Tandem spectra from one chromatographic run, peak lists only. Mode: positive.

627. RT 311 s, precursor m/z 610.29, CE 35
Peak m/z = 448.31 397.31 449.31 577.30 398.30 195.14 365.26 436.25 368.17 396.43 236.29 578.39 399.40 366.34 450.35 437.19 224.15 497.91 434.34 174.25 579.36 593.33 395.25 591.61 413.36 560.33 592.27 364.50 196.17
I = 1.00 0.90 0.23 0.23 0.23 0.15 0.13 0.12 0.10 0.07 0.07 0.07 0.05 0.04 0.03 0.03 0.03 0.03 0.03 0.02 0.02 0.02 0.02 0.02 0.02 0.02 0.02 0.02 0.02

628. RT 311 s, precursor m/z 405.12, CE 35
Peak m/z = 294.12 295.15 386.03 311.39 312.03 363.06 313.05 180.13 387.12
I = 1.00 0.34 0.11 0.10 0.07 0.03 0.03 0.03 0.02

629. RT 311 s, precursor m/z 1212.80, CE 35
Peak m/z = 1101.46 1102.54 1043.63 647.03 665.30 1083.66 892.16 1199.40
I = 1.00 0.22 0.05 0.04 0.04 0.04 0.04 0.03

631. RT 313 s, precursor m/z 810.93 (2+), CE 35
Peak m/z = 736.61 680.08 737.53 1164.65 788.65 722.59 666.00 793.31 1165.68 681.14 1221.61 1065.65 727.70 723.26 787.81 666.99 1066.61 1222.73 794.13 1166.69 780.27 1223.70 994.29 308.32 1181.98 456.35 439.50 995.52 789.85 671.57
I = 1.00 0.52 0.18 0.16 0.14 0.13 0.11 0.09 0.09 0.08 0.08 0.06 0.06 0.06 0.06 0.05 0.05 0.04 0.03 0.03 0.03 0.03 0.03 0.03 0.02 0.02 0.02 0.02 0.02 0.02

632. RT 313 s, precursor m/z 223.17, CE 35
Peak m/z = 112.10 183.01
I = 1.00 0.02

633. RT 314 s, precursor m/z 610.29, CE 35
Peak m/z = 448.26 397.32 577.35 398.26 449.35 195.15 365.22 368.21 436.29 396.41 236.28 578.42 174.23 450.28 434.35 399.33 395.40 224.12 591.38 579.45 369.43 348.08 592.49 237.20 404.07 435.19 366.25
I = 1.00 0.89 0.25 0.25 0.19 0.16 0.12 0.12 0.11 0.07 0.07 0.07 0.05 0.04 0.04 0.04 0.03 0.03 0.03 0.03 0.02 0.02 0.02 0.02 0.02 0.02 0.02

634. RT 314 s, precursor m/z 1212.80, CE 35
Peak m/z = 1101.52 1102.43 1100.88 1043.63 1083.82 892.21 665.32
I = 1.00 0.10 0.08 0.08 0.04 0.04 0.03

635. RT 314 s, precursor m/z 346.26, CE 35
Peak m/z = 235.23 112.10 329.18 328.32 268.94
I = 1.00 0.90 0.04 0.03 0.02

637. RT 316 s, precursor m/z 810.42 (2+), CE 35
Peak m/z = 736.61 680.09 666.10 788.16 737.58 1164.56 722.47 723.11 1065.49 1165.59 680.94 793.46 1221.59 1222.58 727.80 789.28 667.05 1066.65 994.57 538.42 681.65 1166.69 780.26 308.36
I = 1.00 0.68 0.20 0.19 0.18 0.18 0.13 0.10 0.10 0.08 0.08 0.07 0.06 0.06 0.05 0.04 0.03 0.03 0.03 0.03 0.03 0.02 0.02 0.02

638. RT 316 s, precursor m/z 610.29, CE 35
Peak m/z = 397.28 448.29 577.36 398.26 449.25 195.10 365.23 436.22 368.22 236.24 578.39 592.40 450.32 434.25 174.04 366.35 224.29 395.43 399.35 336.24 381.42 348.28 593.38 413.35 369.27 435.51
I = 1.00 0.93 0.23 0.23 0.19 0.16 0.13 0.11 0.10 0.09 0.07 0.06 0.05 0.04 0.04 0.03 0.03 0.03 0.03 0.03 0.03 0.02 0.02 0.02 0.02 0.02

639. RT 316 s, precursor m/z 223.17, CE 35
Peak m/z = 112.07 207.11 183.05 177.09
I = 1.00 0.08 0.03 0.02

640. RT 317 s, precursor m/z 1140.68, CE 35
Peak m/z = 1081.63 1082.64 1121.70 1083.70 1122.65 1123.68 1010.34 1053.72 1084.79 1111.70 1054.67 1112.79 1124.68 1012.52
I = 1.00 0.57 0.29 0.27 0.24 0.08 0.04 0.03 0.03 0.03 0.03 0.02 0.02 0.02

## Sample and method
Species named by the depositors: Solanum melongena
Mass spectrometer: LTQ-FT (Thermo Fisher Scientific)
Sample: cultivar: Senryounigou; organism: Solanum melongena; tissue: peel of fruit
Study: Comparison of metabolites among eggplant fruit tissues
